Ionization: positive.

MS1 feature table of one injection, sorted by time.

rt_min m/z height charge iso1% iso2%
18.21 310.855 6.0e1 - - -
18.21 139.027 2.4e1 - - -
18.21 454.745 8.2e0 - - -
18.22 410.821 8.1e0 - - -
18.26 154.993 7.5e1 - - -
18.26 158.002 1.6e1 - - -
18.27 165.452 3.4e1 - - -
18.28 117.940 2.0e1 - - -
18.28 129.039 1.4e1 - - -
18.28 144.943 9.5e0 - - -
18.29 159.971 5.6e1 - - -
18.30 139.971 5.7e1 - - -
18.30 258.888 5.7e1 - - -
18.30 111.978 2.2e1 - - -
18.30 232.967 6.1e0 - - -
18.31 246.868 1.9e1 - - -
18.31 584.715 4.1e0 - - -
18.32 302.846 8.6e0 - - -
18.32 416.818 6.1e0 - - -
18.32 157.051 5.1e0 - - -
18.32 151.951 1.6e1 - - -
18.32 112.015 1.3e1 - - -
18.35 147.056 6.9e0 - - -
18.36 338.844 4.8e1 - - -
18.36 210.918 3.3e1 - - -
18.36 115.970 9.1e0 - - -
18.36 223.929 7.9e0 - - -
18.37 451.788 5.1e0 - - -
18.37 411.778 4.1e0 - - -
18.37 110.020 3.0e1 - - -
18.37 235.859 5.1e0 - - -
18.40 234.949 6.4e1 - - -
18.40 118.944 2.8e1 - - -
18.40 414.739 1.8e1 - - -
18.40 139.018 1.7e1 - - -
18.41 143.963 5.6e1 - - -
18.41 338.851 4.5e1 - - -
18.41 144.998 1.6e1 - - -
18.42 111.967 9.1e0 - - -
18.43 151.950 1.3e1 - - -
